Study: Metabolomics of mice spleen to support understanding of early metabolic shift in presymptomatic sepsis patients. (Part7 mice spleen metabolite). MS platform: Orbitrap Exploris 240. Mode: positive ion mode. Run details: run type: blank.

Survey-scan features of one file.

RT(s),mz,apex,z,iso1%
781,67.054,5.2e4,-,-
782,362.327,2.2e5,-,-
782,683.543,1.1e5,-,-
782,379.263,8.0e4,-,-
782,549.507,6.9e4,-,-
782,135.117,6.8e4,-,-
782,804.489,6.6e4,-,-
782,184.133,6.3e4,-,-
783,439.203,8.3e4,-,-
783,502.840,8.0e4,-,-
783,257.248,7.9e4,-,-
783,684.204,6.6e4,-,-
783,584.473,2.2e5,1,40
783,701.410,8.1e4,-,-
783,103.075,6.9e4,-,-
783,397.272,6.9e4,-,-
783,133.960,6.0e4,-,-
784,270.279,1.6e5,-,-
784,215.126,7.0e4,-,-
784,197.154,6.8e4,-,-
784,213.185,6.2e4,-,-
785,513.322,9.7e4,-,-
785,332.860,8.7e4,-,-
785,350.326,6.0e4,-,-
785,469.296,8.2e4,-,-
785,184.144,6.5e4,-,-
785,152.969,6.2e4,-,-
785,88.022,5.9e4,-,-
786,540.447,2.2e5,1,38
786,472.781,7.2e4,-,-
787,87.084,1.9e5,-,-
787,198.185,8.2e4,-,-
787,297.242,5.9e4,-,-
787,469.329,5.8e4,-,-
787,127.075,7.8e4,-,-
787,587.868,7.6e4,-,-
787,291.195,7.1e4,-,-
787,199.133,7.1e4,-,-
787,119.085,6.1e4,-,-
787,608.385,5.8e4,-,-
787,154.123,5.5e4,-,-
787,538.539,5.4e4,-,-
788,429.369,7.1e4,-,-
788,716.553,8.0e4,-,-
788,631.393,6.6e4,-,-
788,422.311,6.2e4,-,-
789,672.526,1.4e5,1,45
789,84.044,8.5e4,-,-
789,470.812,8.3e4,-,-
789,359.243,8.3e4,-,-
789,237.185,7.2e4,-,-
789,135.117,6.6e4,-,-
789,168.102,6.3e4,-,-
789,196.126,6.2e4,-,-
789,200.164,5.8e4,-,-
789,253.946,5.7e4,-,-
789,67.054,5.5e4,-,-
790,123.055,8.4e4,-,-
790,177.112,5.4e4,-,-
790,496.421,2.6e5,1,31
790,135.102,7.8e4,-,-
790,197.117,7.0e4,-,-
791,521.829,8.2e4,-,-
791,629.503,8.1e4,-,-
791,637.468,6.8e4,-,-
791,114.066,6.7e4,-,-
791,244.227,6.4e4,-,-
791,287.269,6.2e4,-,-
791,190.988,5.6e4,-,-
791,336.311,5.3e4,-,-
791,257.247,5.1e4,-,-
792,233.175,7.1e4,-,-
792,279.232,6.9e4,-,-
792,193.970,6.5e4,-,-
792,502.839,6.4e4,-,-
792,326.147,6.3e4,-,-
792,187.096,5.8e4,-,-
792,556.442,5.1e4,-,-
792,131.070,6.6e4,-,-
792,573.359,6.5e4,-,-
792,282.204,6.1e4,-,-
792,181.987,6.0e4,-,-
792,440.268,5.6e4,-,-
793,628.499,2.0e5,-,-
793,331.889,7.5e4,-,-
794,491.309,8.1e4,-,-
794,187.133,7.1e4,-,-
794,207.159,7.8e4,-,-
794,518.813,7.5e4,-,-
794,148.097,6.3e4,-,-
795,150.112,5.7e4,-,-
796,361.222,5.8e4,-,-
796,584.473,2.4e5,1,43
796,564.359,8.5e4,-,-
796,538.519,7.9e4,-,-
796,136.990,6.5e4,-,-
797,87.085,1.4e5,-,-
797,154.123,7.1e4,-,-
797,213.185,6.8e4,-,-
797,512.416,6.8e4,-,-
